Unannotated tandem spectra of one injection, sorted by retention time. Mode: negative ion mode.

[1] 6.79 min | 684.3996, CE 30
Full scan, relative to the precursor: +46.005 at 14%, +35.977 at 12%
684.3177;13
684.3532;43
684.4105;100
684.4572;4

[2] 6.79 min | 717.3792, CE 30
655.3604;15
673.3419;9
699.3326;2
717.3855;100

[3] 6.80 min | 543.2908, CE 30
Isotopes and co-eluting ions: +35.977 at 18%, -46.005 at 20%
128.0342;2
284.1322;3
369.1805;9
414.2588;4
481.2584;2
483.2569;3
501.2630;10
508.2764;4
513.2603;2
525.2874;26
543.2927;100

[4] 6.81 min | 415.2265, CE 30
59.0130;17
130.0625;41
352.9837;42
381.1714;26
398.2107;53
415.2218;100

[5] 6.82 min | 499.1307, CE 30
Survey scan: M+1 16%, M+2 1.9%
128.0375;3
439.1115;25
499.1278;100

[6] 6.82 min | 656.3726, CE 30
570.2416;2
638.3431;20
656.3737;100

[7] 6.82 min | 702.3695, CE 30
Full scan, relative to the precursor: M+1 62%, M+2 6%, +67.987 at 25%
658.3397;2
658.3616;12
658.4063;15
684.3174;2
684.3394;2
684.3743;8
702.3696;100

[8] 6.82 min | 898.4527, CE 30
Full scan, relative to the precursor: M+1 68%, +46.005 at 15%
638.3538;87
838.2624;100

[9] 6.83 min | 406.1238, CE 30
96.9576;9
96.9613;18
128.0350;83
130.0844;16
201.0562;20
259.0786;100

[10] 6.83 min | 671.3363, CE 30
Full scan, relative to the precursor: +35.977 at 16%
96.9542;5
96.9642;5
573.2548;24
599.2443;16
627.3115;21
653.2762;4
653.3344;17
671.3407;100

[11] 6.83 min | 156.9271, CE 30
59.0151;100
76.9717;93

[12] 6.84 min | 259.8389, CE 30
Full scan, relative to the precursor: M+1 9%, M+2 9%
99.9262;5
179.8828;100

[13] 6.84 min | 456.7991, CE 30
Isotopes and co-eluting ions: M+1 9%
96.9598;31
216.9085;54
358.8386;100

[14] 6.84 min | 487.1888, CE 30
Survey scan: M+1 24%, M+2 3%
96.0114;6
130.0632;22
145.0755;3
167.0525;3
198.0835;6
210.0500;16
225.0486;19
227.0784;3
242.0719;3
242.0854;17
244.1041;61
339.0853;16
341.1220;20
470.1624;54
487.1944;100

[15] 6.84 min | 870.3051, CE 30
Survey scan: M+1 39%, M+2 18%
754.3217;8
772.3406;100

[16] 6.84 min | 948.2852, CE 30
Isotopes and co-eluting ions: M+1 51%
174.9365;29
772.3419;100
772.3666;9
894.2213;14
930.2417;24
948.2723;10

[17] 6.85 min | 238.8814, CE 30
96.9609;40
119.9412;29
134.9611;100
156.9336;16
158.9225;21
160.9560;21
178.9527;61
238.8835;38

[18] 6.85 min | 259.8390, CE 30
179.8829;100

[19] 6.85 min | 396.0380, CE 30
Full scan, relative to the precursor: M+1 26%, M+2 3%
96.9616;100

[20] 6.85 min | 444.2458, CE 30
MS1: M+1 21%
216.0977;21
216.1390;7
444.2485;100

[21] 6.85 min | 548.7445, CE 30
330.8421;13
330.8534;53
352.8037;20
352.8154;92
450.7795;100

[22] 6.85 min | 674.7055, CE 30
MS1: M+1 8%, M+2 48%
456.7884;21
478.7690;100
576.7257;16
576.7480;64

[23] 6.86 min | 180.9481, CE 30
95.9540;14
96.9604;18
118.9419;100
121.9341;8
136.9575;14

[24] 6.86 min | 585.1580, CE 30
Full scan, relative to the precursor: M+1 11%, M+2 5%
96.9598;100
216.9050;15
487.2012;23
541.2970;41

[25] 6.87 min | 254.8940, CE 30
76.9727;4
96.9617;6
150.9384;26
152.9218;4
156.9266;100
174.9406;46
194.9285;11
236.8793;6

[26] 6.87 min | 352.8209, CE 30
96.9570;38
216.9144;36
232.8740;92
254.8494;8
272.8530;100

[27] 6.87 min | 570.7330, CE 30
330.8322;19
330.8516;19
336.8692;15
352.8019;12
352.8166;40
374.7990;57
374.8192;40
472.7439;29
472.7694;100

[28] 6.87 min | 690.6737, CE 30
472.7483;11
472.7809;14
494.7434;100
494.7639;40
494.8086;11
592.7069;94
592.7421;37

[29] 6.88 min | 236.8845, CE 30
94.9789;6
96.9591;10
114.9701;8
116.9334;27
134.9557;5
152.9237;14
156.9285;100
158.9631;64
176.9736;13
218.8586;9

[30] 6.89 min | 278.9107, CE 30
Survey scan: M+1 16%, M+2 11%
198.9478;17
198.9576;9
218.8922;14
260.8630;100

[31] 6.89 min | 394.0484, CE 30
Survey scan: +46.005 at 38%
96.9594;100
238.8819;52

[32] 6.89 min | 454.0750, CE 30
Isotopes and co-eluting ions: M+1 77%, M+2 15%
96.9591;100
116.9298;47
189.4947;80

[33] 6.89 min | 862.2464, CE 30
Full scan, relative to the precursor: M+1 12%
764.2752;100
764.2900;58

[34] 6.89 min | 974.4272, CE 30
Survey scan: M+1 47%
96.9619;1
876.3871;4
956.4407;6
974.4344;100

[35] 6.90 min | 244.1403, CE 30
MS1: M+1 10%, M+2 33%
158.1235;100

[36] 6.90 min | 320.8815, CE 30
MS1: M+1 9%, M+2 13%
158.9283;5
240.8735;8
260.8649;100
302.8326;9

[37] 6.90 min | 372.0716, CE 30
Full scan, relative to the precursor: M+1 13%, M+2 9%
79.9589;6
96.9603;100
145.0999;5

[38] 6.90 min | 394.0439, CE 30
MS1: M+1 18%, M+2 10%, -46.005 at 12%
96.9555;100

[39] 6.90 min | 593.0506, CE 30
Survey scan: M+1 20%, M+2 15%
96.9624;12
128.0370;8
148.0100;12
175.0159;6
314.0935;13
314.1096;32
346.0676;100
348.0823;18
380.0566;30
495.0758;53
495.0942;82

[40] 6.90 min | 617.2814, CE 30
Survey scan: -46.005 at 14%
96.9631;12
238.8924;14
617.2795;100

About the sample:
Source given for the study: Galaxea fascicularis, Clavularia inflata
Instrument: ABI Sciex 6600 TripleTOF
Study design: Two symbiotic corals, the stony coral Galaxea fascicularis and the soft coral Clavularia inflata, were exposed to acute heat stress (33 °C for 72 h) or kept at 27 °C. Whole holobiont metabolomes were compared to identify lineage-specific thermal responses.
Time: 72 h
Treatment: control (27 °C)
Material: whole coral holobiont
Method: HILIC, negative mode
Data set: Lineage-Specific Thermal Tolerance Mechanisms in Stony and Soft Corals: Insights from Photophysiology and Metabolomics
